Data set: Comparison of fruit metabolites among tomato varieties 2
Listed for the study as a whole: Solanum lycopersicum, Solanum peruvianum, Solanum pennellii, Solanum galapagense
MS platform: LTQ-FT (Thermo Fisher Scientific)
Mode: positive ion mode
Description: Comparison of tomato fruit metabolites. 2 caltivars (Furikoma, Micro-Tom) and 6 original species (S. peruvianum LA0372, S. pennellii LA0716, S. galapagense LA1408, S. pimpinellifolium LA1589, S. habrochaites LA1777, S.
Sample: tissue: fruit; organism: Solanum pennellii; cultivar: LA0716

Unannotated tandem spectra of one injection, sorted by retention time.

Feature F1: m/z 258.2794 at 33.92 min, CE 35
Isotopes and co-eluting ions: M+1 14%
240.284:100

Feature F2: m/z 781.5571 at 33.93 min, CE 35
427.761:31 455.276:26 467.303:26 469.408:27 471.256:51 490.423:15 500.469:46 501.331:100 502.454:64 503.494:61 519.272:28 520.402:57 553.609:44 557.028:30 559.227:15 598.608:33 683.458:46 694.417:28 699.788:20 707.862:69 759.473:19 765.771:33

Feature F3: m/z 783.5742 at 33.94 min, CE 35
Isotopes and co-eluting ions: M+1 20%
443.142:6 502.452:100 503.285:47 520.374:58 521.357:49 553.377:7 599.462:6 600.234:12 603.716:5 713.526:7 753.772:6

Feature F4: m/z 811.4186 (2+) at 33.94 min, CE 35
666.198:15 680.263:51 681.013:16 722.908:19 728.262:5 736.774:100 737.492:31 788.478:30 793.635:8 802.038:5 1065.472:4 1066.409:7 1164.511:10 1165.535:22 1166.549:7 1222.442:7 1223.622:4

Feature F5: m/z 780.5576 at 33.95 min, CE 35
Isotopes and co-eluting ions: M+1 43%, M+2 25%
270.323:15 397.199:22 453.218:18 454.236:28 490.978:29 500.376:63 502.479:100 518.367:33 520.316:97 551.130:21 552.406:25 553.760:80 569.186:22 618.505:22 651.122:24 666.804:39 671.322:23 697.408:48 698.911:71 756.554:14 763.087:17 768.507:48

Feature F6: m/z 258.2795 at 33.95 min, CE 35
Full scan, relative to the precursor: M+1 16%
240.278:100

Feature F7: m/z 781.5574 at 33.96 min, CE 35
378.974:69 402.058:49 448.879:40 457.374:33 471.171:77 501.380:76 502.481:84 503.417:63 518.268:57 519.553:60 551.414:37 583.335:41 587.546:35 593.324:41 664.161:40 683.248:55 698.558:100 699.325:52 707.941:62 722.286:58 735.325:29 763.564:42

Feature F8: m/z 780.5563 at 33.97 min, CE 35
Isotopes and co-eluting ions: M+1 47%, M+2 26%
287.207:17 374.155:12 454.126:11 473.527:5 474.404:10 500.315:55 502.330:100 517.927:20 518.672:23 520.536:75 551.982:6 553.302:29 580.651:5 595.188:8 597.784:16 640.135:11 680.504:6 681.223:5 697.350:28 719.945:10 721.158:17 762.110:25

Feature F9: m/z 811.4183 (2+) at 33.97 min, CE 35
666.504:15 680.228:50 680.970:15 722.797:13 723.486:6 728.058:6 736.777:100 737.463:28 788.280:15 788.932:10 793.510:10 1065.453:6 1066.448:8 1164.540:7 1165.529:18 1166.509:5 1222.527:9

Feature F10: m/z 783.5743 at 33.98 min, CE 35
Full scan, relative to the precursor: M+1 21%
443.328:5 453.918:12 472.822:5 502.425:64 503.407:89 520.389:15 521.163:100 523.608:5 558.742:83 599.344:6 613.480:6 665.209:9 669.444:6 672.781:4 737.616:6 765.588:21 766.444:9

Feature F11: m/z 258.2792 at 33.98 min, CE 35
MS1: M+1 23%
83.041:100 85.008:80 87.104:11 97.086:86 107.130:4 109.105:6 152.049:31 174.039:7 195.250:15 212.062:18 213.230:20 216.005:5 216.974:19 226.223:10 234.975:4 241.222:11

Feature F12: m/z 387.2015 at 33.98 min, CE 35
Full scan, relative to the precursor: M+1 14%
127.118:61 131.098:13 197.086:97 211.150:6 215.086:7 233.135:4 263.108:11 265.158:6 266.964:29 281.154:18 285.116:73 299.127:100 369.205:4

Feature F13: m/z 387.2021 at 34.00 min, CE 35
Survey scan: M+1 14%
119.138:8 127.099:53 131.133:12 197.058:100 211.020:6 214.966:9 233.195:7 263.057:10 265.104:7 266.897:33 281.072:24 285.122:59 299.060:82

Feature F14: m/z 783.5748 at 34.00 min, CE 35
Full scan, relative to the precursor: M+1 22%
425.424:8 502.451:100 503.418:76 520.435:90 521.569:39 554.490:78 600.534:35 630.914:53 685.274:48 733.664:56 743.415:6 745.817:12 750.992:13 765.367:77 774.334:37

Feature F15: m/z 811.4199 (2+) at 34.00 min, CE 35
666.184:12 667.064:6 680.276:47 681.033:14 722.890:15 723.553:4 728.152:7 736.852:100 737.652:26 788.495:23 793.774:10 802.021:5 1065.444:5 1066.509:7 1164.580:7 1165.554:16 1166.448:4 1222.496:6

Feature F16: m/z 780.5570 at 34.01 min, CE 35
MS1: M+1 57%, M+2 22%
464.169:37 492.424:19 500.495:100 502.442:58 518.509:7 519.287:9 520.503:15 552.400:27 554.090:48 597.204:13 603.461:7 605.539:14 630.043:10 636.265:16 652.093:19 680.245:19 680.870:8 696.481:27 697.379:16 737.616:6 747.889:20 762.821:11

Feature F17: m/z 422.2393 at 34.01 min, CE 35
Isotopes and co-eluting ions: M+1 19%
185.149:36 217.130:44 222.861:51 239.057:50 302.104:27 308.380:35 316.095:49 316.748:29 330.685:40 344.165:25 353.886:100 358.916:24 360.297:32 362.332:37 363.070:68 376.741:33 381.369:33 385.300:25 387.072:23 404.807:70 408.191:32 412.736:58

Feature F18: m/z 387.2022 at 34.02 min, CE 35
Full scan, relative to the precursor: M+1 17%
119.103:12 126.990:69 131.133:16 145.166:7 197.083:97 211.082:8 215.071:10 233.022:10 245.057:4 263.123:20 265.157:13 266.931:30 281.078:43 285.150:75 299.179:100 369.160:5

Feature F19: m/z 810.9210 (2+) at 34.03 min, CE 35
665.777:7 666.507:7 679.821:31 680.438:29 722.341:7 723.065:8 727.675:4 736.537:100 737.440:10 787.734:9 788.608:13 793.075:6 793.960:5 994.331:4 1065.477:6 1164.503:17 1165.541:10 1221.561:5 1222.589:4

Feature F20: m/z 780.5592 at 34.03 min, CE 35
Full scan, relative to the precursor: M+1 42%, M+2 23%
291.341:19 319.371:13 439.305:24 450.413:9 500.608:59 502.283:86 518.279:100 520.388:18 534.716:19 567.367:41 595.317:6 643.430:9 647.559:13 663.400:23 718.276:10 721.099:45 762.392:16 763.114:20

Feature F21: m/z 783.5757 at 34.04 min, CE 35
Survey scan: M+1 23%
490.154:6 502.212:100 503.418:27 520.424:46 597.607:6 669.778:17 726.073:6 755.099:6 765.598:8

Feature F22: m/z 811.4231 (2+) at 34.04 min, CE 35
666.518:13 680.257:53 680.971:14 722.823:14 723.439:6 728.050:6 736.798:100 737.460:33 788.523:25 793.613:10 802.122:6 1066.447:6 1164.553:7 1165.540:20 1166.532:6 1222.552:7

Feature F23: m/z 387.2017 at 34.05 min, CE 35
119.106:19 127.018:75 131.135:13 137.153:5 145.013:8 197.035:97 211.050:5 215.239:10 233.106:9 244.991:9 263.066:32 265.095:15 266.882:28 280.967:48 285.071:67 299.137:100 369.060:10

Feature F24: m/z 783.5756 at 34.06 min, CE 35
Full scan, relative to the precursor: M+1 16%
272.151:5 336.100:4 455.457:11 502.282:58 503.551:61 520.483:100 521.431:9 559.070:38 620.624:14 621.613:24 642.833:8 681.252:24 714.705:4 723.322:5 736.390:10

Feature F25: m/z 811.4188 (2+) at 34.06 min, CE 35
666.289:15 680.385:55 723.089:12 736.827:100 737.507:25 788.586:22 793.676:8 1066.468:8 1164.639:11 1165.531:17 1166.544:7 1222.504:7

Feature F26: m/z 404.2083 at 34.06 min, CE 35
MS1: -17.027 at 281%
304.311:5 322.386:18 338.197:6 340.802:20 347.345:4 387.016:100

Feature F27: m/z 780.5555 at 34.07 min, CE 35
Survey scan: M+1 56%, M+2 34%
417.209:10 454.277:9 464.451:11 500.319:100 502.449:53 518.145:38 520.238:23 553.526:13 554.388:47 582.227:10 597.753:9 599.148:12 600.733:11 629.789:13 663.227:13 679.083:10 697.646:12 715.276:16 752.457:11 761.242:49 763.508:23 764.420:10

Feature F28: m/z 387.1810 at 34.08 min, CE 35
119.135:30 127.049:78 130.972:9 137.147:6 145.143:7 197.016:100 203.046:4 211.216:6 215.045:11 233.080:10 245.154:14 263.040:47 265.165:31 266.876:22 281.096:68 285.153:69 299.180:84 369.125:16

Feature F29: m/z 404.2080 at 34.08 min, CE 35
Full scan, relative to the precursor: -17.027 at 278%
274.310:4 283.349:5 386.899:100

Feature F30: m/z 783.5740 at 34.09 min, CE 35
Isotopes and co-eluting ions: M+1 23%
396.414:6 447.155:15 502.262:40 503.344:62 520.391:100 522.391:17 570.321:13 575.248:9 600.731:9 629.109:24 652.853:30 671.293:9 723.883:6 737.516:22 751.082:8 765.719:9

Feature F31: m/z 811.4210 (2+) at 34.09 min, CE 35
666.175:11 680.243:34 680.964:11 722.855:9 728.108:4 736.945:100 738.052:4 788.594:18 794.040:5 1066.555:6 1164.500:6 1165.526:13 1166.486:5 1222.535:6

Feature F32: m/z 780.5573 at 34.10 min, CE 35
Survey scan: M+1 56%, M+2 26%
449.422:24 484.298:13 500.378:100 502.441:30 518.399:35 520.625:40 553.386:35 567.230:12 568.419:32 597.317:23 618.712:16 625.204:27 625.813:32 628.687:12 663.187:12 666.307:43 667.475:45 697.443:61 711.788:63 721.634:35 762.099:25 763.665:51

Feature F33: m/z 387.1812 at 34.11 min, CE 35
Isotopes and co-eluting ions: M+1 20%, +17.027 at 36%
119.155:35 127.028:100 131.067:7 137.156:8 144.989:17 197.003:82 202.963:8 210.936:11 214.964:14 223.241:5 233.024:14 245.046:12 262.981:54 265.143:33 266.887:20 281.039:96 285.064:68 299.191:90 369.016:14

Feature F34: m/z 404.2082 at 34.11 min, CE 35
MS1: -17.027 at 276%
210.002:4 386.402:21 387.164:100

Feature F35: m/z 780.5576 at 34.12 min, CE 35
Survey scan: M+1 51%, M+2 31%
337.166:39 424.195:29 440.298:21 454.430:24 469.305:28 500.429:85 502.455:100 518.277:95 520.180:26 533.644:17 553.621:31 557.723:21 583.615:33 589.418:30 595.719:24 618.453:21 638.495:11 697.655:56 721.295:57 723.809:20 736.471:51 762.242:23

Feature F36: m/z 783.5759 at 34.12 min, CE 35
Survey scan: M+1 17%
320.287:6 324.761:14 393.337:5 502.464:100 503.349:33 520.296:80 521.647:9 524.344:16 529.528:13 541.460:22 574.413:18 575.487:18 589.365:14 599.508:6 600.307:13 603.601:29 635.434:5 659.098:5 671.824:5 712.401:9 742.283:9 748.404:10

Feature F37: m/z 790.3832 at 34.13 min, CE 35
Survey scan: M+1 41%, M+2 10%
271.280:58 349.383:15 409.327:17 479.080:15 565.326:100 653.492:37 680.425:19 688.296:9 700.994:15 714.085:20 737.318:9 745.651:13 746.397:10 758.086:22 772.228:6 773.863:5

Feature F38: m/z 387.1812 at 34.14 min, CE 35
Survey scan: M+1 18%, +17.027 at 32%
119.092:29 127.165:93 131.095:13 137.167:11 145.054:15 197.041:69 203.047:8 210.898:11 214.995:13 223.037:5 233.101:24 245.143:12 263.057:51 265.090:33 267.146:11 281.037:100 285.061:47 299.027:71 369.152:18

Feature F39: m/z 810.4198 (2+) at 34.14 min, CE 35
665.779:7 666.491:8 679.807:31 680.440:29 722.357:6 723.015:9 727.700:5 736.585:100 737.455:9 787.817:9 788.493:10 793.166:8 994.435:4 1065.390:7 1164.516:16 1165.552:11 1221.481:8 1222.500:5

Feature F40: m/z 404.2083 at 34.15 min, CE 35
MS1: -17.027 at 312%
123.154:9 149.015:4 225.085:7 305.359:5 313.262:10 316.028:9 327.016:6 343.755:12 346.656:11 358.132:8 369.295:4 372.209:13 376.104:9 382.669:15 387.094:100 387.938:32 389.231:4 395.679:23

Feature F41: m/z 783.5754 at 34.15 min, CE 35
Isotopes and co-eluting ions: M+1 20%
341.225:9 443.298:8 502.298:80 503.408:92 520.405:55 521.348:100 556.266:19 599.047:9 602.905:7 621.450:9 645.224:7 651.822:29 665.447:7 739.376:16 744.539:18 750.940:40

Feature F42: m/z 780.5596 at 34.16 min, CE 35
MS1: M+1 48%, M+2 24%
348.348:10 414.689:21 440.093:5 454.312:5 456.305:25 476.414:10 500.291:100 502.280:83 517.732:29 518.436:86 520.402:23 534.458:15 557.495:9 582.383:8 597.767:23 619.617:28 662.894:17 671.641:12 697.376:17 762.441:10 763.160:8

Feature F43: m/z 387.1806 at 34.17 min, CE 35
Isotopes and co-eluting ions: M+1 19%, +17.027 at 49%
119.054:35 127.029:94 131.102:12 137.083:13 145.137:19 172.976:6 185.143:7 197.067:96 203.073:8 210.996:13 215.063:10 232.994:27 245.112:21 263.049:68 265.213:34 267.057:17 281.171:89 285.155:60 299.124:100 369.101:20

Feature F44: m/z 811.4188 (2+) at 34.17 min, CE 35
666.532:8 679.967:19 680.661:33 723.108:9 736.938:100 788.306:11 789.002:6 793.654:9 1066.467:4 1164.481:7 1165.523:13 1222.592:5

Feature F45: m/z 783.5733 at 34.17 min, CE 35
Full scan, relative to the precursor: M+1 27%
452.523:9 502.368:100 503.420:71 520.507:49 521.195:22 521.819:10 526.384:9 558.599:12 564.283:5 599.974:5 621.009:19 653.007:12 695.308:5 701.536:14 723.354:12 729.194:4 743.419:8 761.340:11 765.599:12 774.522:19

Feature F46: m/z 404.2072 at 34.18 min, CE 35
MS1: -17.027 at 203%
274.088:7 285.290:10 298.265:10 299.935:4 305.286:13 307.970:9 318.270:10 320.770:11 349.186:7 366.368:19 367.668:19 376.301:22 380.976:37 386.751:100 387.359:5

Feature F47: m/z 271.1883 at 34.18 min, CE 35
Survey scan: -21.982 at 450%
121.145:7 127.157:12 128.881:4 145.149:7 159.196:6 180.925:5 197.056:6 211.012:9 213.014:15 214.978:11 223.242:4 235.261:6 239.020:7 243.255:31 252.277:43 253.164:100 254.068:7

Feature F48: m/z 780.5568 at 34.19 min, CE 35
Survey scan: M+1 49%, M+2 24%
249.163:5 424.252:39 442.301:18 455.433:13 484.188:14 500.446:60 502.437:100 508.470:9 518.052:15 520.239:54 525.328:23 553.433:24 569.302:59 577.665:30 607.371:16 689.822:30 697.385:47 734.582:21 736.565:14 750.830:30

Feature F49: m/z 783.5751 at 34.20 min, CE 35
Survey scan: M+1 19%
392.160:31 473.320:59 502.443:100 503.438:64 520.333:23 521.449:100 555.671:81 600.723:29 609.455:59 615.061:21 617.829:29 663.286:76 751.414:92 764.449:41 765.538:65

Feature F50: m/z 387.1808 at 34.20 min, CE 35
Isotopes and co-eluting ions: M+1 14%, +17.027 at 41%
119.140:14 127.074:71 131.070:14 145.021:7 197.026:90 211.025:10 215.203:12 232.964:13 245.060:6 263.197:29 265.217:16 266.972:21 281.091:61 285.121:63 299.065:100 369.098:9

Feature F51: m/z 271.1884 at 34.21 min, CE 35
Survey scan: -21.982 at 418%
154.058:6 161.119:5 211.075:11 214.874:5 229.241:4 253.199:100

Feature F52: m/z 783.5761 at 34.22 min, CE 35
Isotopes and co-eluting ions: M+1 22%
363.372:6 380.440:6 382.423:9 502.453:100 503.409:25 520.281:29 521.309:11 553.366:16 559.161:10 599.441:8 656.440:5 698.694:5 723.587:4 745.882:13 765.431:5

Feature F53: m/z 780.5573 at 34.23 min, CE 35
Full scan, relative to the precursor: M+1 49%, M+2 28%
263.067:9 327.314:14 379.320:20 468.219:24 489.246:8 492.377:32 500.262:100 502.329:77 512.226:24 518.524:32 520.446:52 534.278:19 553.214:29 568.400:64 582.377:13 597.128:9 597.847:8 618.332:7 697.504:40 720.544:12 721.667:9 762.438:29

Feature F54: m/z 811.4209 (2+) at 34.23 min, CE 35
666.294:18 680.184:46 680.976:22 722.735:10 723.425:8 728.441:6 736.777:100 737.486:38 788.493:23 793.398:8 794.248:5 1066.390:9 1164.504:8 1165.589:17 1222.520:10

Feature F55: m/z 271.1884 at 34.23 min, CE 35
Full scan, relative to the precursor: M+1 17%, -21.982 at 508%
133.143:6 146.973:7 149.175:4 151.075:5 152.917:4 157.082:21 171.180:5 199.179:14 209.143:4 243.015:5 253.103:100

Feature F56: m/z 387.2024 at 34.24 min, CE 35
119.098:7 127.066:61 131.029:11 196.945:89 211.110:5 262.978:9 267.002:19 281.078:19 285.043:69 296.303:11 297.317:52 299.089:100

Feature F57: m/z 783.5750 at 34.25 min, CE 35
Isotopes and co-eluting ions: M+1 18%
397.048:15 455.132:5 471.245:14 502.389:100 503.409:96 520.538:80 521.446:8 558.970:57 590.459:14 600.557:13 611.227:9 665.460:26 698.570:25 709.844:53 723.465:16 765.007:32 774.476:44

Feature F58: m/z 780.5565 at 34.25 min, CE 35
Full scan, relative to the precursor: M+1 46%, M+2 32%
387.913:7 500.231:39 502.371:100 517.742:13 518.424:47 520.110:56 553.280:27 568.310:14 595.330:20 597.264:29 613.270:6 618.124:6 697.454:31 721.451:8 736.669:11 762.331:11 765.082:6

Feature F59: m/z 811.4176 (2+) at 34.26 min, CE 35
666.214:13 667.085:6 680.200:48 680.989:19 722.800:11 723.507:6 736.757:100 737.486:45 788.522:27 793.695:11 1065.401:6 1066.461:9 1164.473:8 1165.517:19 1166.509:6 1222.552:12

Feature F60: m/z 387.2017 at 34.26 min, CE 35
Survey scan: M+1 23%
127.133:56 131.143:12 197.004:83 211.037:7 215.197:5 266.882:20 280.909:12 285.191:63 296.277:8 299.129:100
